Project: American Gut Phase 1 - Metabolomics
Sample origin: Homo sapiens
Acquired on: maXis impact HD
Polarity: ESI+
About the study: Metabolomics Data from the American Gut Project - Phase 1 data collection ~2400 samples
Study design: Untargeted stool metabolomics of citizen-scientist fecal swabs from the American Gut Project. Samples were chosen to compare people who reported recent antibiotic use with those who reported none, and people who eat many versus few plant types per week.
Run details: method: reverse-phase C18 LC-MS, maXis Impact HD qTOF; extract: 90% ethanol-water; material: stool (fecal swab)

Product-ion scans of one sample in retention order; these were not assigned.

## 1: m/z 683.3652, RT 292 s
Mz = { 89.059, 129.072, 135.112, 170.051, 214.143, 316.148, 399.281, 455.161, 561.261, 565.277, 611.031, 622.026, 625.277, 626.281, 634.030, 681.314, 681.424, 683.357 };
y = { 7, 8, 7, 7, 8, 9, 8, 9, 9, 9, 8, 11, 9, 12, 8, 11, 13, 100 };

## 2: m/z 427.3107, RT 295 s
Mz = { 89.060, 105.071, 133.077, 161.095, 171.138, 172.140, 177.116, 179.005, 179.149, 215.159, 217.174, 263.153, 336.934, 353.247, 367.101, 374.939, 392.145, 409.276 };
y = { 4, 4, 6, 4, 100, 7, 4, 4, 5, 4, 4, 4, 4, 4, 5, 4, 4, 7 };

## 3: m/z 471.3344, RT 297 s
Mz = { 133.090, 134.090, 141.090, 142.085, 147.117, 171.138, 172.137, 177.115, 179.147, 196.071, 231.075, 256.226, 296.965, 303.220, 309.160, 433.681, 453.306, 469.264 };
y = { 4, 3, 3, 3, 4, 100, 12, 4, 3, 3, 3, 3, 3, 5, 3, 3, 24, 4 };

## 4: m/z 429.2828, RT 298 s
Mz = { 89.059, 99.983, 137.096, 151.110, 157.124, 191.035, 210.912, 263.185, 269.188, 287.204, 341.157, 342.130, 387.245, 388.243, 393.196, 427.187, 427.276, 429.280 };
y = { 10, 9, 9, 10, 9, 9, 20, 9, 9, 12, 9, 9, 13, 9, 10, 10, 18, 100 };

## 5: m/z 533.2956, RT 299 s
Mz = { 124.078, 147.082, 168.934, 221.152, 227.124, 237.104, 288.078, 305.156, 382.254, 417.261, 429.291, 484.101, 485.320, 487.332, 495.270, 499.491, 530.786, 533.297 };
y = { 7, 9, 7, 6, 8, 9, 9, 7, 8, 9, 7, 8, 7, 13, 7, 7, 7, 100 };

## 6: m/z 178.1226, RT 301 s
Mz = { 115.954, 118.916, 119.050, 124.083, 148.082, 155.980, 167.106, 178.125 };
y = { 8, 7, 4, 8, 6, 12, 11, 100 };

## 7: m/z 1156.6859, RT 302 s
Mz = { 212.165, 232.089, 281.187, 338.205, 343.139, 356.218, 385.175, 415.258, 425.239, 443.255, 488.271, 538.318, 556.333, 601.358, 669.422, 858.503, 945.534, 1156.688 };
y = { 19, 11, 8, 8, 10, 11, 8, 9, 17, 13, 11, 9, 13, 16, 16, 9, 29, 100 };

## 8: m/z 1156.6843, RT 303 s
Mz = { 184.170, 212.166, 214.083, 232.090, 299.189, 327.172, 345.172, 356.218, 425.240, 443.254, 488.267, 538.320, 556.348, 669.410, 753.446, 858.482, 945.533, 1156.685 };
y = { 16, 24, 29, 21, 12, 15, 12, 14, 24, 22, 14, 29, 16, 16, 13, 14, 29, 100 };

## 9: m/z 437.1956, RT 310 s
Mz = { 89.054, 201.093, 231.136, 277.005, 357.151, 391.152, 400.134, 400.244, 405.157, 407.106, 407.134, 412.119, 415.192, 430.140, 431.141, 435.240, 435.274, 437.196 };
y = { 5, 6, 5, 5, 5, 5, 5, 7, 5, 8, 6, 15, 6, 10, 6, 5, 38, 100 };

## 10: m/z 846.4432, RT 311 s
Mz = { 119.086, 133.065, 135.079, 136.083, 260.113, 281.134, 282.143, 379.723, 415.211, 416.215, 417.217, 432.238, 433.250, 435.279, 437.200, 438.197, 469.211, 844.522 };
y = { 75, 10, 35, 13, 6, 18, 6, 6, 100, 57, 9, 34, 24, 11, 99, 8, 7, 7 };

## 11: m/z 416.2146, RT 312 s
Mz = { 104.064, 111.044, 119.085, 120.089, 127.040, 129.052, 135.078, 136.084, 205.079, 238.186, 251.154, 281.134, 282.141, 355.269, 357.143 };
y = { 2, 5, 100, 25, 2, 4, 6, 2, 2, 2, 2, 4, 2, 6, 2 };

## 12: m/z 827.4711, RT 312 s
Mz = { 89.058, 186.084, 279.229, 305.257, 352.152, 362.115, 377.889, 432.240, 437.196, 438.198, 439.194, 499.831, 501.120, 503.153, 507.124, 527.274, 722.438, 824.352 };
y = { 4, 4, 4, 4, 5, 5, 4, 6, 100, 20, 10, 5, 5, 5, 4, 4, 4, 4 };

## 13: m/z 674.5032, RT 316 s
Mz = { 87.043, 115.074, 117.098, 131.070, 175.137, 239.148, 293.205, 313.884, 358.158, 416.260, 455.236, 568.284, 580.463, 626.460, 636.405, 639.510, 657.494, 674.494 };
y = { 20, 18, 19, 68, 34, 17, 19, 17, 26, 18, 17, 19, 17, 17, 20, 17, 33, 100 };

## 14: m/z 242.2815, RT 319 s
Mz = { 97.095, 112.959, 162.087, 242.285 };
y = { 5, 9, 5, 100 };

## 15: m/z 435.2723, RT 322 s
Mz = { 98.984, 107.012, 149.086, 258.993, 279.164, 308.071, 310.169, 316.137, 322.166, 333.244, 357.259, 368.988, 381.658, 387.142, 405.160, 423.167, 428.183, 435.274 };
y = { 5, 4, 4, 7, 6, 5, 4, 4, 4, 8, 4, 5, 4, 5, 6, 4, 10, 100 };

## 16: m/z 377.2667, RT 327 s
Mz = { 119.082, 125.094, 126.105, 132.056, 147.117, 161.130, 189.158, 226.160, 233.061, 245.136, 246.146, 267.972, 268.895, 296.112, 357.170, 357.282, 375.265, 377.263 };
y = { 12, 7, 9, 7, 6, 7, 6, 7, 6, 17, 4, 4, 6, 7, 7, 4, 6, 100 };

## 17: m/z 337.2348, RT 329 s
Mz = { 83.050, 131.973, 136.085, 155.113, 195.108, 201.175, 206.126, 229.072, 251.265, 306.129, 308.946, 319.159, 335.156, 337.233 };
y = { 4, 3, 5, 3, 5, 4, 4, 3, 3, 3, 3, 3, 3, 100 };

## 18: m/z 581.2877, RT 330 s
Mz = { 109.104, 159.121, 241.153, 243.019, 248.204, 254.140, 287.199, 401.231, 405.160, 449.333, 462.178, 463.233, 521.262, 522.262, 523.235, 524.262, 579.292, 581.291 };
y = { 11, 12, 12, 10, 10, 11, 11, 14, 13, 12, 10, 10, 26, 16, 16, 26, 11, 100 };

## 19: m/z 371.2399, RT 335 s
Mz = { 90.977, 126.093, 147.078, 154.915, 185.093, 187.112, 247.923, 269.115, 277.162, 299.230, 311.034, 324.321, 331.887, 332.066, 344.074, 346.211, 351.252, 371.240 };
y = { 3, 3, 5, 3, 2, 2, 2, 3, 2, 2, 3, 2, 2, 3, 3, 2, 2, 100 };

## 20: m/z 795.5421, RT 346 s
Mz = { 84.080, 89.062, 133.085, 147.079, 221.140, 225.116, 234.027, 235.922, 283.032, 297.118, 505.108, 543.068, 583.993, 674.934, 690.989, 764.633, 775.306, 795.547 };
y = { 5, 8, 6, 5, 8, 7, 5, 5, 6, 5, 5, 5, 5, 5, 6, 7, 6, 100 };

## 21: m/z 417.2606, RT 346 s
Mz = { 117.048, 119.083, 121.101, 121.121, 123.081, 129.066, 135.118, 137.131, 150.951, 166.093, 173.099, 236.986, 252.978, 299.243, 341.199, 357.123, 372.790, 417.258 };
y = { 8, 11, 8, 9, 8, 8, 7, 8, 8, 7, 9, 7, 8, 8, 8, 7, 7, 100 };

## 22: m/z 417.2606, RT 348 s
Mz = { 81.070, 119.084, 138.052, 145.118, 162.129, 197.066, 251.120, 261.149, 266.194, 313.197, 331.224, 339.091, 341.246, 394.717, 400.240, 415.270, 415.337, 417.258 };
y = { 8, 7, 7, 8, 8, 8, 8, 7, 10, 7, 7, 7, 10, 7, 10, 9, 6, 100 };

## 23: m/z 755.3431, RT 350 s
Mz = { 81.069, 93.076, 147.119, 211.149, 253.198, 385.198, 453.264, 469.315, 573.309, 633.363, 635.299, 693.349, 694.341, 694.372, 695.320, 753.362, 753.504, 755.349 };
y = { 9, 6, 11, 7, 11, 6, 7, 9, 6, 7, 6, 6, 8, 7, 11, 37, 20, 100 };

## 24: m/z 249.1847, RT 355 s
Mz = { 98.977, 124.087, 137.057, 193.007, 193.119, 232.210, 249.181 };
y = { 7, 5, 6, 6, 38, 8, 100 };

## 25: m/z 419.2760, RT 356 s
Mz = { 113.965, 131.088, 135.115, 169.120, 177.165, 178.165, 179.139, 193.087, 194.985, 209.136, 266.987, 302.115, 327.305, 381.232, 415.215, 417.252, 417.322, 419.275 };
y = { 6, 9, 6, 4, 12, 6, 6, 6, 4, 4, 4, 6, 4, 4, 5, 11, 9, 100 };

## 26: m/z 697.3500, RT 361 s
Mz = { 89.058, 133.071, 133.086, 197.129, 221.139, 273.221, 283.163, 391.662, 457.214, 477.262, 577.311, 635.344, 636.351, 637.316, 638.318, 681.350, 695.359, 697.343 };
y = { 13, 10, 10, 9, 10, 9, 14, 8, 10, 11, 16, 28, 9, 23, 10, 12, 100, 97 };

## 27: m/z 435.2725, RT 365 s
Mz = { 125.022, 140.126, 140.994, 146.986, 151.076, 182.058, 202.021, 265.133, 266.156, 266.278, 319.203, 339.301, 344.226, 347.181, 348.181, 417.259, 418.266, 435.272 };
y = { 18, 7, 12, 7, 12, 14, 9, 8, 9, 8, 11, 7, 7, 100, 35, 8, 9, 30 };

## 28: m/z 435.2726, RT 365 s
Mz = { 101.061, 131.085, 182.053, 195.061, 266.150, 295.142, 317.178, 333.229, 347.182, 348.186, 349.192, 355.271, 357.238, 374.286, 417.259, 418.272, 419.276, 435.272 };
y = { 5, 5, 11, 11, 9, 6, 5, 6, 100, 21, 6, 5, 6, 6, 11, 17, 5, 82 };

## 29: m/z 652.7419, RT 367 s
Mz = { 85.100, 89.060, 102.068, 121.062, 133.085, 166.091, 177.111, 188.104, 210.111, 221.136, 287.149, 291.226, 377.245, 407.216, 495.253, 647.058, 650.747, 651.085 };
y = { 25, 84, 20, 20, 100, 24, 36, 28, 25, 19, 17, 25, 23, 26, 18, 20, 34, 26 };

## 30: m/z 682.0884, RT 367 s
Mz = { 85.100, 89.059, 121.064, 133.084, 144.079, 166.089, 177.110, 178.114, 219.124, 221.136, 247.207, 265.164, 495.263, 676.405, 676.739, 680.097, 680.421, 682.085 };
y = { 16, 39, 29, 50, 18, 35, 36, 15, 24, 16, 30, 16, 24, 19, 19, 25, 27, 100 };

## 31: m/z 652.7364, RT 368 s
Mz = { 80.053, 85.102, 89.058, 121.064, 124.081, 133.087, 144.078, 177.110, 221.139, 265.167, 276.153, 291.230, 407.201, 451.235, 647.379, 650.749, 651.079, 652.736 };
y = { 13, 16, 48, 20, 13, 57, 18, 38, 17, 19, 17, 36, 15, 19, 13, 15, 20, 100 };

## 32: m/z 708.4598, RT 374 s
Mz = { 89.059, 103.038, 117.092, 121.063, 124.082, 133.085, 155.100, 177.112, 199.126, 221.139, 291.233, 507.280, 508.282, 705.423, 705.925, 706.424, 706.929, 708.459 };
y = { 8, 3, 2, 2, 5, 7, 1, 3, 4, 5, 3, 2, 1, 59, 56, 19, 11, 100 };

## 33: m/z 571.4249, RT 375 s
Mz = { 87.043, 89.059, 121.066, 133.086, 177.111, 199.124, 221.137, 227.201, 228.204, 247.208, 291.233, 553.397, 554.396, 562.849, 571.423 };
y = { 2, 10, 4, 12, 8, 3, 3, 100, 13, 3, 3, 15, 6, 3, 11 };

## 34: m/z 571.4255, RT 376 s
Mz = { 85.100, 89.059, 133.085, 166.089, 177.110, 221.137, 227.201, 228.204, 265.164, 291.232, 553.394, 554.397, 562.354, 571.422 };
y = { 4, 11, 10, 2, 5, 4, 100, 19, 3, 3, 16, 6, 3, 9 };

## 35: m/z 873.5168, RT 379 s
Mz = { 133.088, 157.106, 185.096, 514.943, 551.308, 690.365, 749.384, 787.412, 815.522, 816.517, 869.411, 869.566, 870.425, 870.519, 870.562, 871.074, 871.430, 873.517 };
y = { 2, 2, 1, 1, 2, 1, 1, 3, 4, 2, 8, 5, 8, 1, 4, 2, 2, 100 };

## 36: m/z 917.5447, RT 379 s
Mz = { 221.135, 291.234, 389.181, 428.210, 537.252, 773.433, 831.426, 832.455, 859.540, 860.554, 894.858, 912.621, 913.636, 914.588, 914.664, 915.543, 915.589, 917.545 };
y = { 2, 3, 2, 1, 1, 2, 2, 1, 6, 1, 2, 2, 8, 5, 2, 2, 1, 100 };

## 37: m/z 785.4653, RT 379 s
Mz = { 89.060, 109.100, 241.196, 291.233, 320.181, 699.356, 700.358, 727.408, 727.467, 728.469, 781.406, 781.527, 782.410, 782.513, 782.999, 783.369, 783.412, 785.466 };
y = { 2, 1, 2, 2, 2, 2, 4, 1, 6, 3, 2, 2, 3, 2, 1, 2, 2, 100 };

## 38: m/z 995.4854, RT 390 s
Mz = { 187.143, 269.183, 277.203, 575.338, 635.353, 696.383, 697.367, 755.402, 815.421, 816.414, 875.448, 876.444, 933.585, 935.467, 938.517, 991.598, 992.539, 995.490 };
y = { 7, 8, 7, 9, 15, 9, 9, 9, 8, 7, 14, 12, 7, 11, 10, 8, 7, 100 };

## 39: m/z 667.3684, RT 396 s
Mz = { 117.093, 133.087, 135.084, 144.083, 253.214, 339.182, 383.281, 402.940, 420.243, 425.311, 487.292, 547.319, 605.364, 607.349, 664.374, 665.381, 665.448, 667.365 };
y = { 12, 11, 11, 11, 12, 11, 11, 12, 13, 14, 18, 32, 16, 43, 23, 40, 16, 100 };

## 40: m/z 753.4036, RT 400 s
Mz = { 117.089, 119.086, 177.115, 393.282, 453.297, 513.320, 573.333, 573.364, 632.388, 633.365, 693.374, 749.465, 750.458, 750.521, 751.375, 751.422, 751.513, 753.403 };
y = { 6, 8, 6, 6, 15, 25, 8, 7, 6, 10, 19, 8, 8, 10, 6, 30, 10, 100 };

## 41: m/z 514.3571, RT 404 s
Mz = { 81.030, 103.034, 107.086, 115.075, 129.071, 137.101, 170.155, 175.132, 177.107, 186.118, 228.205, 237.139, 375.298, 397.710, 427.946, 479.231, 511.329, 512.333 };
y = { 26, 25, 54, 48, 34, 31, 27, 100, 27, 31, 33, 27, 29, 29, 28, 29, 76, 58 };

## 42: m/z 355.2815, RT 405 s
Mz = { 107.080, 121.087, 122.106, 131.091, 133.102, 135.118, 147.107, 165.163, 201.166, 302.269, 310.295, 313.293, 314.297, 331.270, 332.299, 336.296, 353.227, 355.284 };
y = { 5, 5, 4, 6, 5, 4, 7, 4, 4, 6, 4, 7, 5, 4, 8, 5, 9, 100 };

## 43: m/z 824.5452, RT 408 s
Mz = { 177.110, 264.069, 373.242, 435.219, 457.883, 538.638, 540.634, 595.334, 687.358, 764.430, 764.460, 769.444, 820.532, 820.593, 821.260, 821.510, 822.509, 824.545 };
y = { 3, 3, 3, 3, 4, 3, 4, 4, 3, 4, 4, 4, 5, 3, 3, 3, 4, 100 };

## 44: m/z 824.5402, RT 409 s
Mz = { 119.085, 179.105, 278.211, 329.296, 347.190, 475.274, 476.282, 479.255, 639.363, 662.490, 701.383, 765.410, 801.791, 822.009, 822.155, 822.470, 822.509, 824.545 };
y = { 7, 4, 5, 5, 5, 6, 4, 4, 4, 5, 5, 6, 4, 4, 4, 6, 5, 100 };

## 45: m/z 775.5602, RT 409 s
Mz = { 89.055, 133.086, 177.117, 215.177, 255.232, 256.235, 296.903, 309.197, 408.195, 435.340, 437.210, 471.305, 551.308, 704.470, 714.409, 757.116, 757.526, 775.565 };
y = { 6, 11, 5, 4, 100, 34, 4, 5, 4, 4, 4, 4, 4, 4, 4, 4, 7, 37 };

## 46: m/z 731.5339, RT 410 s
Mz = { 89.059, 91.056, 113.038, 133.085, 144.077, 173.131, 177.116, 201.232, 255.233, 256.236, 299.261, 324.853, 431.314, 507.276, 691.873, 713.505, 728.407, 731.536 };
y = { 13, 2, 2, 10, 4, 3, 4, 3, 100, 14, 3, 3, 3, 5, 2, 8, 3, 18 };

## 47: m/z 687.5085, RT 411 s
Mz = { 89.054, 177.114, 221.140, 255.185, 255.232, 256.235, 257.236, 463.261, 522.389, 668.498, 669.473, 670.468, 671.504, 684.437, 684.478, 685.390, 687.510 };
y = { 2, 3, 2, 2, 100, 21, 3, 4, 2, 2, 13, 5, 2, 2, 3, 2, 32 };

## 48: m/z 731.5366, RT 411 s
Mz = { 87.043, 89.058, 109.101, 133.084, 147.126, 177.114, 213.161, 254.145, 255.232, 256.234, 299.262, 371.298, 507.282, 611.366, 671.370, 713.500, 714.517, 731.537 };
y = { 3, 4, 3, 4, 4, 3, 3, 3, 100, 19, 3, 4, 4, 3, 4, 10, 4, 26 };

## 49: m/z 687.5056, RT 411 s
Mz = { 89.059, 133.086, 177.114, 255.232, 256.235, 299.258, 463.255, 464.256, 625.468, 669.482, 670.486, 671.481, 685.411, 687.511 };
y = { 11, 4, 4, 100, 23, 2, 4, 2, 2, 19, 5, 2, 3, 31 };

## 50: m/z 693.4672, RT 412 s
Mz = { 691.460, 693.469 };
y = { 100, 11 };

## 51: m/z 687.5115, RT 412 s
Mz = { 89.062, 133.088, 213.148, 221.129, 245.137, 253.089, 255.233, 256.237, 443.492, 511.332, 646.364, 669.443, 669.487, 671.475, 684.383, 685.462, 685.494, 687.515 };
y = { 15, 7, 4, 6, 4, 4, 100, 25, 4, 4, 5, 4, 11, 5, 5, 4, 4, 20 };

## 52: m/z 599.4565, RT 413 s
Mz = { 89.059, 117.088, 133.087, 177.109, 255.231, 256.236, 581.426, 582.439, 583.419, 599.453 };
y = { 2, 2, 3, 2, 100, 16, 18, 5, 2, 14 };

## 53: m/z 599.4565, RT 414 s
Mz = { 177.112, 221.131, 255.232, 256.236, 257.239, 581.429, 582.430, 599.456 };
y = { 2, 2, 100, 21, 2, 17, 8, 19 };

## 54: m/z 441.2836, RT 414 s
Mz = { 96.080, 121.066, 127.111, 133.101, 161.133, 190.947, 209.149, 269.188, 323.257, 379.344, 381.215, 382.298, 396.257, 421.249, 422.353, 425.344, 439.329, 441.282 };
y = { 6, 10, 7, 8, 19, 8, 8, 6, 7, 8, 7, 7, 12, 10, 7, 10, 9, 100 };

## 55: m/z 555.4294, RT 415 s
Mz = { 89.059, 133.085, 177.109, 221.148, 255.231, 256.235, 257.239, 331.167, 387.312, 493.311, 537.401, 538.409, 539.393, 552.266, 553.273, 553.339, 553.397, 555.428 };
y = { 6, 4, 4, 3, 100, 15, 3, 2, 2, 6, 28, 9, 3, 8, 2, 10, 2, 8 };

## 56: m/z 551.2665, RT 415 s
Mz = { 131.072, 133.100, 142.938, 175.133, 255.232, 256.234, 421.209, 422.207, 435.215, 436.222, 450.241, 508.241, 509.255, 510.274, 511.284, 523.267, 537.396, 551.264 };
y = { 4, 7, 9, 4, 100, 9, 7, 6, 6, 6, 5, 6, 5, 5, 5, 12, 6, 86 };

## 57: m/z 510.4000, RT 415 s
Mz = { 89.060, 131.030, 133.087, 142.938, 177.113, 179.076, 255.229, 256.235, 278.007, 291.231, 327.228, 373.357, 491.370, 493.379, 494.374, 507.300, 508.248, 510.406 };
y = { 8, 4, 6, 8, 7, 5, 100, 16, 5, 7, 4, 4, 5, 30, 9, 5, 5, 6 };

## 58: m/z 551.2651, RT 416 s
Mz = { 131.070, 235.124, 255.232, 407.225, 408.230, 421.197, 435.217, 449.195, 451.250, 463.212, 477.230, 492.298, 493.218, 509.266, 523.272, 537.406, 549.352, 551.265 };
y = { 3, 3, 40, 4, 3, 5, 6, 3, 3, 10, 4, 3, 4, 7, 7, 8, 3, 100 };

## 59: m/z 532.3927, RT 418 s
Mz = { 117.090, 118.093, 137.107, 146.107, 175.135, 177.137, 197.175, 204.155, 205.160, 233.172, 234.176, 253.190, 349.266, 444.322, 473.185, 529.336, 530.318, 530.400 };
y = { 100, 25, 10, 32, 37, 8, 9, 14, 16, 29, 11, 8, 13, 9, 8, 42, 8, 8 };

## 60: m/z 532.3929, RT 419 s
Mz = { 108.087, 117.091, 137.109, 146.110, 155.066, 166.129, 175.132, 177.110, 221.135, 233.175, 272.157, 330.233, 443.228, 515.719, 529.333, 530.354, 530.776, 532.388 };
y = { 7, 100, 10, 17, 6, 6, 67, 9, 7, 17, 6, 8, 6, 6, 13, 7, 6, 15 };

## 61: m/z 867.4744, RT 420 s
Mz = { 142.941, 145.102, 505.371, 507.349, 567.369, 625.414, 627.387, 688.407, 747.424, 802.967, 806.463, 807.458, 808.454, 809.434, 863.525, 864.500, 865.500, 867.473 };
y = { 9, 8, 8, 7, 10, 12, 14, 6, 10, 6, 6, 18, 9, 8, 7, 12, 43, 100 };

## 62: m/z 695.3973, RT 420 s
Mz = { 89.059, 124.082, 131.086, 173.134, 244.164, 334.277, 382.756, 451.246, 455.312, 456.322, 461.802, 508.618, 513.346, 575.360, 635.380, 692.418, 693.433, 695.407 };
y = { 20, 13, 12, 17, 12, 12, 21, 12, 20, 13, 14, 14, 12, 41, 43, 21, 23, 100 };

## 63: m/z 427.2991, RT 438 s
Mz = { 115.084, 123.117, 133.086, 147.118, 165.089, 285.214, 364.308, 366.322, 397.672, 409.311, 411.387, 425.295, 427.302 };
y = { 6, 7, 5, 10, 7, 10, 7, 4, 9, 6, 6, 16, 100 };

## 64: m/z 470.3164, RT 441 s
Mz = { 82.076, 90.062, 121.102, 137.060, 147.115, 149.099, 159.113, 206.942, 283.266, 287.271, 330.165, 333.189, 356.257, 403.296, 449.198, 449.345, 467.288, 467.536 };
y = { 93, 48, 52, 59, 50, 70, 63, 43, 100, 50, 48, 61, 50, 56, 50, 56, 56, 48 };

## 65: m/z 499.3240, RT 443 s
Mz = { 113.057, 121.067, 161.126, 189.164, 203.175, 205.193, 262.261, 281.240, 312.221, 324.189, 378.233, 379.090, 381.297, 383.167, 409.354, 458.167, 496.334, 499.329 };
y = { 9, 8, 15, 9, 6, 7, 12, 9, 9, 7, 10, 9, 16, 10, 8, 7, 10, 100 };

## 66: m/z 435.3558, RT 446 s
Mz = { 98.984, 121.064, 154.058, 169.065, 175.150, 235.247, 242.280, 243.207, 267.177, 287.231, 287.804, 375.284, 377.268, 419.341, 433.313, 433.375 };
y = { 100, 8, 6, 8, 7, 10, 6, 10, 10, 11, 5, 5, 10, 7, 5, 9 };

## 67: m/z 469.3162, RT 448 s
Mz = { 85.105, 87.045, 89.061, 133.074, 147.102, 176.078, 201.158, 221.160, 289.271, 293.216, 293.268, 311.202, 323.216, 377.221, 411.313, 414.316, 423.319, 467.298 };
y = { 100, 62, 57, 79, 55, 62, 55, 68, 83, 51, 83, 57, 53, 49, 49, 57, 60, 55 };

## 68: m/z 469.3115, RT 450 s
Mz = { 89.056, 98.981, 112.018, 135.080, 162.913, 168.096, 173.020, 183.066, 191.178, 205.095, 219.211, 299.254, 327.206, 350.236, 351.239, 356.266, 467.264, 469.317 };
y = { 8, 6, 8, 8, 6, 7, 5, 9, 6, 8, 6, 13, 5, 6, 9, 5, 6, 100 };

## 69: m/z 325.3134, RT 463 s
Mz = { 83.080, 97.064, 97.099, 102.089, 141.121, 169.157, 205.182, 247.248, 283.712, 284.293, 285.296, 288.241, 305.282, 307.253, 323.254 };
y = { 6, 5, 7, 12, 6, 6, 8, 7, 6, 100, 47, 5, 9, 6, 9 };

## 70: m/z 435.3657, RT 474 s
Mz = { 81.069, 98.984, 116.996, 137.123, 151.073, 152.072, 166.091, 191.107, 194.993, 205.121, 213.163, 239.177, 267.171, 359.228, 418.361, 422.309, 433.300, 433.367 };
y = { 5, 100, 3, 3, 32, 3, 4, 7, 4, 5, 3, 3, 11, 5, 3, 4, 4, 9 };

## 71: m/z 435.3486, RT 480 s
Mz = { 95.082, 97.099, 98.984, 99.082, 116.995, 120.075, 159.120, 171.136, 179.002, 194.991, 312.302, 417.324, 433.296 };
y = { 3, 5, 100, 5, 4, 4, 4, 3, 11, 3, 3, 3, 11 };

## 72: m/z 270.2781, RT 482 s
Mz = { 85.096, 95.086, 101.065, 111.042, 235.179, 251.160, 252.266, 268.257, 270.281 };
y = { 6, 8, 5, 6, 5, 4, 5, 7, 100 };

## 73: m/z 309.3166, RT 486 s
Mz = { 85.102, 95.084, 122.073, 135.109, 137.133, 157.097, 216.886, 237.861, 239.149, 270.293, 290.863, 292.314, 309.318 };
y = { 5, 18, 6, 7, 11, 6, 9, 6, 8, 12, 6, 6, 100 };

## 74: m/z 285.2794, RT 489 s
Mz = { 83.085, 89.058, 93.072, 97.100, 111.080, 128.063, 129.086, 131.106, 133.083, 137.961, 153.125, 191.131, 211.078, 217.155, 219.199, 239.124, 244.176, 285.282 };
y = { 15, 11, 7, 7, 11, 9, 7, 9, 7, 6, 6, 9, 7, 6, 6, 9, 10, 100 };
